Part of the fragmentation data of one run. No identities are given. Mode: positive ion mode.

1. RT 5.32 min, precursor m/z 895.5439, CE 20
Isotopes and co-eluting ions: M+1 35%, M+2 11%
mz_array: [555.2261, 556.2261, 557.2257, 558.2186, 558.2350, 583.1969, 583.2240, 584.2203, 585.2213, 586.2250, 614.2368, 615.2427, 616.2484, 617.2088, 617.2452, 618.2480, 893.5383, 895.5404]
intensity_array: [66, 100, 48, 12, 8, 7, 9, 26, 10, 4, 20, 82, 93, 7, 50, 16, 11, 31]

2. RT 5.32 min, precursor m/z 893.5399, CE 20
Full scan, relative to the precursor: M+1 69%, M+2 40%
mz_array: [481.1849, 482.1782, 541.2166, 555.2241, 556.2268, 557.2271, 558.2339, 582.2078, 583.2179, 584.2181, 585.2182, 614.2372, 615.2428, 616.2465, 617.2361, 617.2614, 893.5432]
intensity_array: [7, 3, 2, 96, 49, 16, 2, 2, 23, 11, 4, 61, 100, 54, 12, 6, 46]

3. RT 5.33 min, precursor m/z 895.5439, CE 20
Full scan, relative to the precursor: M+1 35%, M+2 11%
mz_array: [481.1868, 555.2272, 556.2248, 557.2265, 558.2303, 583.1979, 583.2269, 584.2273, 585.2016, 614.2264, 614.2514, 615.2433, 616.2399, 617.2446, 618.2293, 618.2595, 893.5451, 895.5452]
intensity_array: [5, 74, 81, 52, 13, 8, 7, 18, 7, 9, 7, 68, 100, 49, 4, 11, 8, 27]

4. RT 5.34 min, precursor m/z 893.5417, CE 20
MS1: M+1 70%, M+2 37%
mz_array: [482.1994, 555.1404, 555.2201, 556.2261, 557.2287, 582.2079, 583.2172, 584.2233, 585.2217, 614.2400, 615.2436, 616.2437, 617.2397, 618.2556, 833.5142, 835.5390, 845.6462, 893.5416]
intensity_array: [4, 3, 100, 53, 17, 2, 22, 11, 2, 55, 96, 42, 20, 2, 2, 3, 3, 36]

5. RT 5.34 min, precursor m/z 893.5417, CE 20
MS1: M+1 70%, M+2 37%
mz_array: [481.1927, 483.2043, 555.2238, 556.2278, 557.2214, 557.2481, 582.2117, 583.2131, 583.2475, 584.2274, 585.2089, 614.2349, 615.2411, 616.2012, 616.2468, 617.2427, 618.2637, 893.5402]
intensity_array: [7, 3, 93, 62, 19, 6, 4, 21, 4, 8, 5, 68, 100, 7, 59, 26, 3, 38]

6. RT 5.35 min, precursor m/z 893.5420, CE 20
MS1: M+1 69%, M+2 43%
mz_array: [418.9835, 481.1974, 555.2198, 556.2260, 557.2264, 558.2249, 583.2236, 584.2172, 585.1868, 585.2247, 586.1957, 614.2386, 615.2396, 615.2679, 616.2428, 617.2270, 617.2472, 893.5372]
intensity_array: [3, 8, 98, 45, 16, 12, 19, 11, 4, 6, 4, 73, 100, 22, 60, 6, 16, 48]

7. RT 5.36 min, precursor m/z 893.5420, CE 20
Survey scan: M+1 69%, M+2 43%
mz_array: [481.1378, 555.2239, 556.2232, 557.2267, 577.8205, 582.2133, 583.2255, 584.2123, 584.2415, 585.2170, 614.1913, 614.2426, 615.2436, 616.2275, 616.2552, 617.2524, 833.5154, 893.5434]
intensity_array: [4, 82, 49, 15, 5, 4, 17, 13, 7, 5, 4, 55, 100, 25, 23, 15, 5, 54]

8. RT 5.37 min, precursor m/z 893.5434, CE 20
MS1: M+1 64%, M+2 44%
mz_array: [481.1918, 483.1856, 511.2166, 555.2224, 556.2351, 557.2219, 558.2362, 583.2224, 584.2263, 585.2235, 587.1226, 614.2355, 615.2433, 616.2356, 617.2436, 658.8651, 834.5328, 893.5383]
intensity_array: [4, 4, 7, 100, 44, 12, 4, 23, 9, 4, 4, 39, 82, 46, 12, 3, 4, 32]

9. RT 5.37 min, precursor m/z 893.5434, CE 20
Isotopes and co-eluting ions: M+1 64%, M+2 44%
mz_array: [555.1949, 555.2242, 556.1973, 556.2216, 557.1991, 557.2342, 583.2119, 584.2251, 585.2181, 614.2368, 615.2468, 616.2452, 617.2460, 617.2825, 833.4922, 833.5555, 834.5352, 893.5392]
intensity_array: [17, 86, 12, 48, 6, 16, 22, 10, 4, 65, 100, 51, 28, 4, 5, 4, 4, 42]

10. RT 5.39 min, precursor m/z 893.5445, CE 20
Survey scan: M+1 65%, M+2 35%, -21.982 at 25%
mz_array: [481.1794, 555.2236, 556.2225, 557.1951, 557.2399, 558.2262, 562.5727, 583.2132, 583.2341, 584.2253, 585.2153, 614.2422, 615.2447, 616.2305, 616.2575, 617.2383, 777.5851, 893.5379]
intensity_array: [5, 87, 63, 7, 10, 4, 9, 10, 10, 13, 5, 42, 100, 20, 28, 17, 6, 21]

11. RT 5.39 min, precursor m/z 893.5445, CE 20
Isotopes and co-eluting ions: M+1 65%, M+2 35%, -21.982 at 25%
mz_array: [481.2196, 482.1817, 555.1947, 555.2230, 556.2144, 556.2335, 557.2265, 583.1998, 583.2283, 584.2076, 584.2409, 614.2141, 614.2457, 615.1401, 615.2430, 616.2394, 617.2443, 617.2673]
intensity_array: [7, 9, 37, 82, 95, 36, 25, 12, 16, 22, 7, 20, 38, 8, 100, 71, 10, 8]

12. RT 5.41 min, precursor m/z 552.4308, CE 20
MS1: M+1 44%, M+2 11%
mz_array: [109.1061, 119.0831, 119.0899, 120.0951, 157.1016, 158.1120, 159.1179, 161.1288, 171.1124, 171.1227, 183.1130, 197.1381, 200.1398, 256.2363, 277.1895, 286.1629, 350.2552, 460.3647]
intensity_array: [49, 71, 100, 63, 48, 49, 89, 57, 61, 58, 89, 67, 63, 90, 78, 63, 47, 89]

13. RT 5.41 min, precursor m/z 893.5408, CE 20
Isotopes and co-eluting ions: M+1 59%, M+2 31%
mz_array: [425.2782, 481.1906, 555.1841, 555.2222, 555.2409, 556.1962, 556.2276, 557.2068, 557.2378, 569.2664, 583.2192, 584.2085, 612.2903, 614.2315, 615.2421, 615.2890, 616.2370, 617.2505]
intensity_array: [4, 6, 10, 70, 36, 6, 36, 6, 20, 4, 31, 6, 5, 55, 100, 36, 44, 14]

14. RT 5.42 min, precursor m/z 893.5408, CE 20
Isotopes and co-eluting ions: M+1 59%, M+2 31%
mz_array: [483.1898, 555.2151, 555.2437, 556.2311, 556.2728, 557.2174, 570.2465, 583.1697, 583.2168, 584.2051, 584.2384, 594.6643, 614.2359, 614.2599, 615.2413, 616.2518, 617.2511, 893.5402]
intensity_array: [5, 73, 33, 42, 5, 21, 14, 8, 26, 9, 9, 8, 44, 15, 100, 42, 20, 67]

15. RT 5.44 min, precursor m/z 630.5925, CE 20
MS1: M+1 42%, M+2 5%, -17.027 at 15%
mz_array: [121.0646, 122.0686, 125.1329, 138.0899, 141.9992, 161.1306, 245.1960, 277.2131, 478.5143, 572.5453, 572.5660, 572.9454, 573.4949, 573.5229, 573.5547, 573.9006, 579.3519]
intensity_array: [100, 14, 6, 61, 4, 4, 5, 4, 4, 79, 26, 5, 3, 27, 19, 9, 4]

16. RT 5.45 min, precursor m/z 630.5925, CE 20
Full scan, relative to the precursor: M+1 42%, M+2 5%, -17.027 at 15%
mz_array: [121.0655, 122.0693, 125.1327, 138.0926, 165.0998, 175.1420, 250.1774, 572.4606, 572.5404, 573.5225, 573.5563, 574.5204, 611.4431, 612.1652]
intensity_array: [100, 9, 3, 48, 3, 7, 7, 5, 91, 26, 24, 2, 6, 4]

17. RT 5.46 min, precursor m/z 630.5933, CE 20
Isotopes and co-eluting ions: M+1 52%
mz_array: [111.0515, 111.9215, 121.0317, 121.0667, 122.0665, 122.0775, 138.0912, 139.0977, 216.1922, 356.4046, 572.5411, 573.4832, 573.5418]
intensity_array: [3, 3, 2, 60, 2, 3, 14, 2, 3, 3, 100, 2, 31]

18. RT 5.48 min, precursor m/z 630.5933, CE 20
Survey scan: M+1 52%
mz_array: [111.1166, 121.0664, 122.0652, 122.0751, 138.0954, 139.0762, 261.1185, 543.7316, 572.5442, 573.5464, 574.5430, 598.5845]
intensity_array: [3, 76, 2, 5, 45, 4, 2, 8, 100, 48, 8, 3]

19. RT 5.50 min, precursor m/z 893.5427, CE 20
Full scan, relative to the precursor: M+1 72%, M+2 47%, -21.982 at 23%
mz_array: [481.1910, 482.2076, 555.2238, 556.2283, 557.2260, 583.1996, 583.2202, 614.2353, 615.2435, 616.2428, 616.2738, 617.2471, 893.5302]
intensity_array: [6, 2, 71, 35, 15, 3, 2, 100, 91, 47, 8, 16, 16]

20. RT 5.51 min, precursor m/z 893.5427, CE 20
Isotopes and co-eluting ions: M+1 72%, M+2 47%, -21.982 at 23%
mz_array: [481.1898, 555.2234, 556.2252, 557.2227, 558.2285, 568.0795, 583.2125, 614.2393, 615.2417, 616.2452, 617.2510, 893.5458]
intensity_array: [5, 72, 37, 13, 2, 2, 3, 100, 99, 38, 10, 20]

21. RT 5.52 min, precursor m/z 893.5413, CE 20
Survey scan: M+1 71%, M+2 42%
mz_array: [481.1707, 481.1931, 482.1854, 555.2249, 556.2281, 557.2253, 582.2083, 583.2154, 614.2379, 615.2432, 616.2433, 617.2401, 617.2657, 617.2847, 893.5448]
intensity_array: [2, 6, 3, 65, 33, 15, 2, 4, 100, 95, 51, 8, 5, 3, 23]

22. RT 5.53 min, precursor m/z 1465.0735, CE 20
mz_array: [555.2195, 614.2373, 615.2422, 616.2466, 892.5294, 892.5633, 893.5436, 894.5399, 895.5319, 895.5637]
intensity_array: [7, 26, 40, 12, 22, 7, 100, 52, 7, 10]

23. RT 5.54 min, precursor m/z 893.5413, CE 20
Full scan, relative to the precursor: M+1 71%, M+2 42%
mz_array: [481.1860, 482.1926, 483.1952, 555.2236, 556.2261, 557.2291, 583.2242, 614.2355, 615.2414, 616.2429, 617.2443, 893.5357]
intensity_array: [5, 2, 2, 67, 31, 14, 2, 100, 97, 46, 13, 23]

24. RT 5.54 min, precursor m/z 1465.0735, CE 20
mz_array: [614.2321, 615.2454, 616.2441, 892.5361, 893.5430, 894.5424, 895.5536, 1465.0776]
intensity_array: [17, 30, 10, 27, 100, 47, 11, 4]

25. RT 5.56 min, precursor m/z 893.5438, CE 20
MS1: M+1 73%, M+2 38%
mz_array: [481.1799, 481.2013, 555.2238, 556.2268, 557.2166, 582.2273, 583.2233, 614.1473, 614.2365, 615.2437, 616.2405, 617.2433, 893.5498]
intensity_array: [3, 3, 59, 30, 16, 2, 3, 3, 100, 83, 46, 12, 17]

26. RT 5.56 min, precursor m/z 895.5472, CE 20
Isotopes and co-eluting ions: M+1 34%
mz_array: [481.1917, 482.1961, 483.1908, 555.1688, 555.2233, 556.2270, 557.2264, 558.2142, 583.2272, 614.2394, 615.2407, 616.2401, 617.2468, 618.2549, 834.4960, 893.5372, 895.5461]
intensity_array: [6, 3, 3, 2, 44, 43, 28, 3, 3, 44, 100, 77, 37, 4, 2, 4, 12]

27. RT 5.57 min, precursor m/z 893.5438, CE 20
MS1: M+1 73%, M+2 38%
mz_array: [481.1816, 555.2234, 556.2265, 557.2249, 558.2203, 583.2119, 614.2372, 615.2437, 616.2452, 617.2437, 893.5468]
intensity_array: [6, 65, 32, 14, 2, 2, 100, 93, 44, 9, 20]

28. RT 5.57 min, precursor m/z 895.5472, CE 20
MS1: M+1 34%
mz_array: [208.0075, 481.1947, 482.1879, 483.1882, 484.1948, 555.2222, 556.2286, 557.2288, 558.2401, 584.2243, 614.2394, 615.2433, 616.2425, 617.2468, 618.2529, 831.2577, 893.5285, 893.5654]
intensity_array: [3, 6, 7, 3, 2, 37, 71, 33, 6, 3, 50, 100, 80, 33, 8, 4, 4, 3]

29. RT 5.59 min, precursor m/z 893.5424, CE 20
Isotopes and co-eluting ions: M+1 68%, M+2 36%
mz_array: [481.1897, 482.1938, 483.1964, 555.2227, 556.2250, 557.2017, 557.2319, 587.2407, 602.4982, 614.2397, 615.2426, 616.2432, 617.2452, 618.2451, 893.5444]
intensity_array: [10, 4, 3, 73, 30, 5, 12, 2, 2, 100, 92, 40, 19, 2, 20]

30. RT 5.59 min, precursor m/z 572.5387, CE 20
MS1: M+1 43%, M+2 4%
mz_array: [113.1305, 121.0637, 122.0663, 137.1337, 138.0909, 139.0899, 453.4880, 572.5334]
intensity_array: [4, 100, 7, 2, 40, 2, 2, 75]

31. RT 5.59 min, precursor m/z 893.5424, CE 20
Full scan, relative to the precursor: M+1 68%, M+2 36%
mz_array: [481.1602, 481.1876, 482.1998, 541.2021, 555.2222, 556.2212, 557.2189, 557.2523, 582.2185, 583.1978, 587.2418, 614.1587, 614.2433, 615.2433, 616.2405, 617.2364, 617.2595, 893.5489]
intensity_array: [5, 3, 3, 2, 75, 29, 14, 4, 2, 6, 2, 3, 100, 100, 53, 7, 5, 25]

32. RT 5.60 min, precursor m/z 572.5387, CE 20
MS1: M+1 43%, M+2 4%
mz_array: [105.0669, 121.0602, 121.0665, 121.9157, 122.0658, 123.1131, 133.0970, 135.1056, 138.0872, 138.0948, 139.0954, 197.0782, 215.1333, 373.2493, 400.1826, 452.4591, 572.5358]
intensity_array: [2, 68, 50, 2, 19, 2, 3, 2, 22, 44, 3, 2, 2, 4, 2, 2, 100]

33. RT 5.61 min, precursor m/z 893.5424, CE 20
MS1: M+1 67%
mz_array: [481.1895, 482.1929, 510.1965, 555.2227, 556.1432, 556.2131, 556.2353, 557.2029, 557.2343, 583.2115, 583.2433, 614.1690, 614.2372, 615.2408, 616.2191, 616.2438, 617.2377, 893.5359]
intensity_array: [7, 3, 7, 68, 3, 24, 16, 2, 9, 3, 2, 3, 100, 99, 9, 29, 17, 13]

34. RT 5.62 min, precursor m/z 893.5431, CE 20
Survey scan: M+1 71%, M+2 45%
mz_array: [481.1804, 482.1736, 483.1934, 555.2112, 555.2374, 556.1865, 556.2264, 557.2021, 557.2415, 571.2322, 583.2288, 614.1905, 614.2355, 615.2433, 616.2144, 616.2480, 617.2556, 893.5422]
intensity_array: [4, 6, 3, 29, 27, 3, 26, 11, 7, 6, 5, 5, 100, 75, 9, 41, 7, 24]

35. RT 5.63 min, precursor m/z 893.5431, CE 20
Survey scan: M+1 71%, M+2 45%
mz_array: [207.9973, 481.1850, 482.1959, 555.2044, 555.2302, 556.2261, 557.2130, 557.2423, 583.2136, 583.2498, 614.2401, 615.2177, 615.2421, 616.2059, 616.2449, 617.2240, 617.2627, 893.5419]
intensity_array: [5, 8, 6, 33, 57, 32, 7, 15, 7, 5, 100, 27, 83, 22, 52, 11, 7, 35]

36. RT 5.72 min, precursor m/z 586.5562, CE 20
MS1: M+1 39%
mz_array: [121.0620, 121.0693, 122.0671, 123.0656, 138.0891, 139.0952, 586.5627]
intensity_array: [100, 21, 6, 3, 67, 4, 62]

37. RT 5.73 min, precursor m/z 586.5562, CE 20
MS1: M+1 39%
mz_array: [109.1010, 121.0619, 122.0672, 122.0756, 123.1154, 138.0887, 139.0921, 343.1209, 586.5543]
intensity_array: [5, 100, 2, 3, 3, 48, 25, 2, 85]

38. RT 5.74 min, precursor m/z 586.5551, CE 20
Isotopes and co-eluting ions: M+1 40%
mz_array: [116.9646, 121.0629, 121.0687, 122.0618, 122.0707, 123.1404, 138.0642, 138.0793, 138.0914, 139.1006, 177.1458, 206.8349, 228.1435, 586.5612]
intensity_array: [2, 100, 41, 3, 8, 2, 6, 7, 51, 2, 5, 2, 3, 91]

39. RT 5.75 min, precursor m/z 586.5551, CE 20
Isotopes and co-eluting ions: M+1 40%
mz_array: [121.0632, 122.0675, 138.0926, 139.0897, 151.1473, 466.4955, 586.5526]
intensity_array: [100, 9, 63, 7, 3, 3, 47]

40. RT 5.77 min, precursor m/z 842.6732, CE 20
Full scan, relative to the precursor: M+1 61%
mz_array: [135.1160, 147.1149, 147.1260, 149.1334, 150.1442, 161.1308, 175.1480, 184.0719, 185.0804, 219.2124, 243.2131, 257.2169, 383.3274, 383.3669, 384.3650, 659.6107, 660.5975, 842.6682]
intensity_array: [2, 2, 3, 3, 2, 3, 4, 100, 2, 2, 2, 3, 2, 62, 18, 5, 5, 36]

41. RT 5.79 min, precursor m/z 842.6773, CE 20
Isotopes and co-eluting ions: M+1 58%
mz_array: [109.0989, 147.1159, 148.1224, 149.1299, 165.1704, 184.0741, 185.0809, 203.1774, 241.1935, 243.2071, 287.2735, 383.3535, 383.3751, 384.3643, 384.3853, 659.5824, 660.5915, 790.6462]
intensity_array: [3, 5, 4, 7, 3, 100, 5, 5, 4, 6, 3, 29, 48, 17, 5, 7, 5, 4]

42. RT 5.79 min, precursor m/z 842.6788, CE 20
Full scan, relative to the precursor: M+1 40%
mz_array: [133.0996, 135.1133, 147.1161, 161.1246, 161.1340, 163.1516, 184.0752, 185.0759, 217.1942, 218.8496, 301.3022, 383.3687, 384.3661, 384.3781, 389.2797, 659.5958, 701.6458, 842.6669]
intensity_array: [6, 3, 4, 4, 8, 3, 100, 5, 4, 4, 5, 85, 22, 10, 3, 20, 6, 48]

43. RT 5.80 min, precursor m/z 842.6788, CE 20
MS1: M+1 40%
mz_array: [147.1177, 149.1263, 161.1311, 179.1747, 184.0526, 184.0739, 185.0767, 215.1747, 229.1971, 231.2248, 259.2411, 383.3659, 384.3709, 389.2580, 659.5776, 659.6128, 660.5900, 842.6799]
intensity_array: [4, 3, 4, 4, 3, 100, 4, 12, 3, 3, 3, 68, 26, 3, 11, 7, 4, 27]

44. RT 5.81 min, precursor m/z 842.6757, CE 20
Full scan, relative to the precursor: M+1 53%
mz_array: [113.0995, 135.1168, 149.1349, 161.1315, 163.1423, 175.1513, 184.0711, 185.0808, 201.1663, 203.1765, 383.3570, 383.3722, 384.3731, 385.3663, 410.3752, 659.6075, 660.6101, 842.6672]
intensity_array: [3, 5, 3, 14, 3, 7, 100, 4, 3, 3, 22, 35, 31, 4, 4, 10, 3, 29]

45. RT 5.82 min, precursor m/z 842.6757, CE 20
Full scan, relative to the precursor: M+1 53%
mz_array: [109.0966, 149.1297, 161.1336, 184.0513, 184.0735, 185.0726, 217.1600, 217.2010, 243.2085, 244.2105, 247.2406, 257.2167, 383.3647, 384.3701, 385.3777, 659.5975, 660.6023, 842.6715]
intensity_array: [2, 5, 2, 5, 100, 3, 2, 3, 4, 3, 2, 3, 76, 18, 5, 12, 11, 27]

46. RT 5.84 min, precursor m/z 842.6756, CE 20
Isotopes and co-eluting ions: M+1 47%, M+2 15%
mz_array: [103.0349, 135.1183, 183.8086, 184.0739, 185.0757, 186.1783, 230.2052, 241.1389, 263.2431, 383.3678, 384.3776, 425.2921, 477.3352, 657.5906, 659.6023, 660.6014, 753.3727, 842.6652]
intensity_array: [4, 9, 4, 100, 13, 4, 3, 4, 11, 46, 23, 6, 3, 5, 36, 29, 8, 31]

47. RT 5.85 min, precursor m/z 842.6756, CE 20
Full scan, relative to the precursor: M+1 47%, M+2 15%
mz_array: [105.0685, 133.1053, 161.1365, 175.1343, 184.0686, 184.0791, 185.0726, 185.0826, 234.0774, 269.2332, 319.0116, 383.3592, 383.3786, 384.3640, 384.3818, 659.6020, 660.5577, 660.5912]
intensity_array: [3, 4, 4, 5, 84, 100, 8, 4, 3, 4, 5, 24, 13, 5, 6, 13, 4, 8]

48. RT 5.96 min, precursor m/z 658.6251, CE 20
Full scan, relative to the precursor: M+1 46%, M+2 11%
mz_array: [121.0601, 121.0682, 138.0901, 138.0954, 154.8810, 165.0861, 165.0975, 166.0961, 273.2659, 468.9250, 471.3002, 571.1646, 572.5699, 600.3570, 600.5560, 600.5795, 601.5782, 602.5727]
intensity_array: [9, 21, 33, 13, 6, 5, 5, 5, 5, 5, 6, 5, 9, 5, 53, 100, 17, 4]

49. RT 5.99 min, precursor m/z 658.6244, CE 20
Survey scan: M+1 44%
mz_array: [121.0614, 121.0706, 123.1189, 138.0929, 147.1187, 165.0766, 165.0919, 166.0848, 166.1013, 173.1337, 175.1202, 188.0692, 205.1187, 241.1543, 278.0151, 600.5770, 601.5583, 601.5916]
intensity_array: [4, 9, 14, 37, 5, 6, 23, 19, 10, 4, 9, 5, 9, 4, 8, 100, 39, 35]

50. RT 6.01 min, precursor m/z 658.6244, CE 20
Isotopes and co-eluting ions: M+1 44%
mz_array: [121.0586, 121.0700, 122.0767, 135.1165, 138.0852, 138.0994, 165.0874, 165.1163, 261.1696, 331.2247, 446.3676, 561.1901, 600.4192, 600.5525, 600.5823, 601.5671, 601.7036, 641.5298]
intensity_array: [13, 15, 8, 12, 10, 9, 17, 7, 8, 10, 7, 12, 8, 26, 100, 50, 13, 9]

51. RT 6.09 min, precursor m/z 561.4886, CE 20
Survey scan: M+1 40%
mz_array: [109.1000, 137.0853, 139.0201, 139.0401, 152.0411, 153.0498, 153.0584, 155.0341, 165.0495, 165.0564, 169.0391, 179.1794, 183.0623, 189.1295, 261.1534, 326.3301, 543.4688, 561.4940]
intensity_array: [2, 2, 2, 35, 3, 2, 4, 10, 3, 11, 4, 3, 2, 2, 2, 2, 5, 100]

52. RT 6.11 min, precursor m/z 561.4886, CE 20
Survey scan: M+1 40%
mz_array: [111.0753, 116.0606, 123.0472, 127.0351, 139.0379, 151.0484, 153.0595, 155.0337, 165.0506, 165.0664, 166.0566, 175.1521, 380.4239, 429.2949, 459.4626, 543.4824, 544.5029, 561.4931]
intensity_array: [2, 2, 2, 4, 20, 2, 2, 10, 3, 2, 2, 2, 8, 2, 1, 1, 2, 100]

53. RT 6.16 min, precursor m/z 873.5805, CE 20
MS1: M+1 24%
mz_array: [459.2120, 520.2412, 533.2547, 534.2603, 535.2620, 592.2698, 593.1731, 593.2720, 594.2786, 595.2819, 596.2915, 687.6309, 871.5694, 873.5787]
intensity_array: [2, 2, 45, 51, 9, 21, 2, 100, 89, 20, 4, 4, 46, 89]

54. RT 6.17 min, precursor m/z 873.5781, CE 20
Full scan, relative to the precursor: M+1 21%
mz_array: [459.2171, 533.2538, 534.2579, 535.2504, 535.2719, 592.2684, 593.2753, 594.2773, 595.2801, 687.6229, 687.6532, 871.5709, 873.5792]
intensity_array: [3, 52, 42, 5, 7, 33, 100, 95, 17, 3, 3, 73, 67]

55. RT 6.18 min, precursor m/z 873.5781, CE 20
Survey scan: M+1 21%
mz_array: [184.0729, 461.2312, 520.2397, 533.2536, 534.2592, 535.2578, 592.2708, 593.1988, 593.2711, 594.2792, 595.2347, 595.2826, 687.6321, 688.6447, 871.5755, 873.5828]
intensity_array: [4, 2, 3, 47, 37, 7, 28, 3, 100, 74, 3, 15, 3, 2, 59, 70]

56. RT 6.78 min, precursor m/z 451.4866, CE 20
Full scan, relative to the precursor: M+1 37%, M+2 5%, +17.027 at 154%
mz_array: [109.1023, 111.1115, 112.1218, 125.1395, 139.1508, 169.2061, 283.2935, 451.4816]
intensity_array: [32, 36, 36, 100, 42, 65, 50, 82]

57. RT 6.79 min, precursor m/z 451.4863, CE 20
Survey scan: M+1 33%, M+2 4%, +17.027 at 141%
mz_array: [111.1117, 111.1191, 113.0590, 125.1328, 239.2270, 307.9724, 427.3985, 451.4826]
intensity_array: [62, 100, 19, 20, 26, 17, 15, 86]

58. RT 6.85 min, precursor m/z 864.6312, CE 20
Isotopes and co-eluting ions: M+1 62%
mz_array: [107.0916, 121.1033, 163.1518, 206.0588, 227.1321, 258.0907, 264.0678, 266.0748, 266.0884, 266.1003, 267.0767, 267.0883, 268.0826, 290.0879, 320.1304, 388.1822, 455.2470, 864.6420]
intensity_array: [6, 6, 16, 29, 7, 6, 100, 36, 86, 26, 8, 6, 11, 6, 13, 7, 6, 24]

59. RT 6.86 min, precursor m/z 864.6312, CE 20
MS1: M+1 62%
mz_array: [107.0888, 121.0995, 135.1185, 149.1311, 204.0347, 232.0429, 248.1031, 264.0690, 265.0722, 266.0824, 266.0943, 267.0879, 268.0777, 272.0583, 320.1286, 388.1987, 396.2211, 864.6334]
intensity_array: [6, 7, 6, 8, 7, 9, 12, 76, 9, 100, 38, 9, 7, 23, 8, 8, 10, 61]

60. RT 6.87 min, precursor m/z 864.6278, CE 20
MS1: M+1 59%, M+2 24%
mz_array: [109.1026, 119.0817, 135.1223, 137.1344, 149.1355, 163.1556, 175.1439, 264.0688, 265.0637, 265.0785, 266.0843, 267.0877, 268.0871, 320.1313, 328.1722, 394.1713, 456.2556, 864.6194]
intensity_array: [11, 8, 5, 5, 10, 5, 4, 78, 5, 16, 100, 15, 6, 5, 10, 8, 8, 21]

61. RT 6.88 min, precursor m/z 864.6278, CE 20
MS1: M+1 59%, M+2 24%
mz_array: [121.1023, 135.1151, 137.1347, 159.1124, 182.0646, 206.0632, 264.0441, 264.0687, 265.0726, 266.0598, 266.0853, 267.0764, 267.0893, 268.0885, 286.0703, 320.1389, 492.2999, 864.6304]
intensity_array: [6, 4, 5, 11, 6, 8, 14, 74, 9, 10, 100, 5, 14, 5, 6, 6, 6, 34]

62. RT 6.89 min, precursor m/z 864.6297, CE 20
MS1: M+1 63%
mz_array: [135.1195, 137.1330, 182.0721, 208.0829, 218.0663, 263.1855, 264.0700, 265.0727, 266.0838, 267.0855, 320.1358, 332.1369, 389.1878, 396.2211, 432.5008, 524.3201, 592.3771, 864.6296]
intensity_array: [6, 6, 17, 10, 7, 7, 88, 7, 100, 12, 10, 5, 10, 6, 7, 7, 7, 38]

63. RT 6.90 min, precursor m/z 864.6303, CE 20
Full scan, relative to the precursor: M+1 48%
mz_array: [109.1004, 121.1037, 123.1133, 135.1186, 137.1361, 149.1343, 215.1679, 232.0400, 235.1025, 264.0680, 265.0575, 266.0846, 267.0899, 320.1310, 344.1249, 456.2591, 524.3204, 864.6281]
intensity_array: [6, 13, 9, 7, 7, 6, 8, 6, 5, 94, 5, 100, 9, 7, 7, 7, 6, 31]

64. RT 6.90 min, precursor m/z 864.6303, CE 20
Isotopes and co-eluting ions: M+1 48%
mz_array: [107.0845, 137.1336, 204.0541, 206.0600, 207.0531, 264.0655, 264.0773, 265.0813, 266.0495, 266.0693, 266.0833, 267.0840, 267.0982, 267.1163, 278.0912, 314.1688, 320.1425, 384.1386]
intensity_array: [4, 5, 7, 6, 10, 61, 31, 12, 4, 19, 100, 14, 6, 5, 7, 5, 8, 6]

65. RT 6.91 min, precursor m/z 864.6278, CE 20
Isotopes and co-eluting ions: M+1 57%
mz_array: [133.1044, 137.1238, 150.1439, 206.0641, 207.0691, 231.0916, 232.0367, 244.1262, 246.1003, 264.0701, 265.0626, 266.0613, 266.0823, 266.0954, 267.0878, 320.1276, 408.1978, 864.6345]
intensity_array: [9, 31, 8, 9, 8, 7, 11, 12, 9, 100, 12, 9, 87, 20, 14, 15, 8, 31]

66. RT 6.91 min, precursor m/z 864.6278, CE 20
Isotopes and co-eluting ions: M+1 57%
mz_array: [109.1035, 135.1151, 149.1279, 232.0421, 264.0370, 264.0583, 264.0719, 264.1915, 265.0729, 266.0710, 266.0857, 267.0930, 319.1125, 320.1265, 456.2561, 523.3213, 661.4727, 723.4935]
intensity_array: [8, 9, 8, 10, 5, 19, 59, 14, 22, 24, 100, 6, 5, 8, 6, 7, 5, 7]

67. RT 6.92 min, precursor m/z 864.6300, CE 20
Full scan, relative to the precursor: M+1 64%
mz_array: [107.0900, 109.1036, 136.1249, 149.1304, 191.1817, 244.0811, 264.0701, 265.0737, 266.0828, 267.0846, 332.1360, 387.1710, 493.2981, 537.3359, 685.4517, 783.5090, 795.5665, 864.6364]
intensity_array: [4, 11, 5, 9, 4, 4, 100, 6, 91, 7, 6, 5, 4, 4, 8, 5, 4, 17]

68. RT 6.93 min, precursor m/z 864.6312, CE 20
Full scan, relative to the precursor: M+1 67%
mz_array: [121.1027, 123.1194, 137.1392, 204.0522, 218.0714, 260.1091, 264.0700, 265.0726, 266.0838, 306.1101, 332.1389, 369.2099, 387.1862, 443.2510, 455.2438, 672.4189, 799.5862, 864.6263]
intensity_array: [6, 8, 7, 8, 11, 10, 99, 7, 100, 11, 10, 28, 7, 6, 7, 6, 6, 36]

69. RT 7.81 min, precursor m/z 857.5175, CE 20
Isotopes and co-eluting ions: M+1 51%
mz_array: [177.9785, 244.0242, 244.0374, 246.0405, 310.0181, 310.0823, 312.0053, 329.1174, 391.0970, 436.2676, 559.4825, 560.4767, 575.4951, 600.4875, 841.6318, 855.5087, 855.5388, 857.5189]
intensity_array: [1, 2, 5, 2, 1, 1, 1, 1, 1, 1, 1, 1, 1, 1, 1, 8, 3, 100]

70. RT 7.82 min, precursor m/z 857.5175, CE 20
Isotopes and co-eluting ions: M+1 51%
mz_array: [107.9707, 149.1334, 244.0401, 246.0371, 310.0179, 312.0063, 314.1059, 380.0630, 380.0884, 448.1336, 448.1558, 499.2175, 738.5284, 738.6566, 791.3190, 840.5062, 855.5280, 857.5245]
intensity_array: [1, 1, 2, 7, 1, 2, 1, 1, 1, 1, 2, 1, 1, 1, 2, 1, 17, 100]

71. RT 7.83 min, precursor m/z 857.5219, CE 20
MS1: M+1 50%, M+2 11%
mz_array: [149.1309, 159.1123, 177.9712, 244.0416, 246.0319, 246.0417, 271.1728, 312.0108, 326.0035, 379.0456, 380.0841, 381.0818, 382.1637, 445.1201, 583.2546, 855.4626, 855.5179, 857.5175]
intensity_array: [3, 1, 1, 2, 2, 3, 1, 1, 1, 2, 2, 1, 1, 1, 1, 2, 12, 100]

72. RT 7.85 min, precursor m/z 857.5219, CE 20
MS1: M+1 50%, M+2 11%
mz_array: [203.0978, 203.1111, 244.0366, 244.0497, 246.0325, 246.0496, 311.0034, 312.1167, 313.0226, 314.0942, 315.1019, 380.0651, 448.1303, 537.4781, 664.4445, 855.4958, 855.5314, 857.5302]
intensity_array: [1, 1, 2, 1, 3, 1, 2, 2, 2, 4, 1, 1, 1, 1, 1, 10, 11, 100]

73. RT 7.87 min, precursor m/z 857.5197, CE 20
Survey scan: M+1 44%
mz_array: [203.1046, 244.0378, 246.0381, 246.0493, 311.0186, 312.0136, 312.0897, 312.1050, 314.0415, 314.0955, 380.0697, 443.1302, 448.1471, 492.4280, 570.3103, 855.3922, 855.5146, 857.5172]
intensity_array: [2, 1, 1, 1, 1, 3, 1, 1, 1, 3, 1, 1, 1, 1, 1, 1, 15, 100]

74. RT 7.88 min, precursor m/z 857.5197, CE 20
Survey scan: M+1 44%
mz_array: [244.0289, 244.0519, 246.0387, 312.0032, 312.0210, 314.0966, 496.6837, 515.2614, 583.2599, 610.5302, 628.3757, 747.6109, 784.3254, 808.8262, 854.5253, 855.5190, 857.5199]
intensity_array: [1, 1, 3, 1, 1, 2, 1, 1, 1, 1, 1, 1, 1, 1, 1, 16, 100]

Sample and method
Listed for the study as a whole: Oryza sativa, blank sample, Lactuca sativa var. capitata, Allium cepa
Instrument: Waters Xevo G2 Q-Tof
Sample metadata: organism: Allium ampeloprasum; tissue: leaf, stem; growth med: soil (promix and vermiculite)
Title: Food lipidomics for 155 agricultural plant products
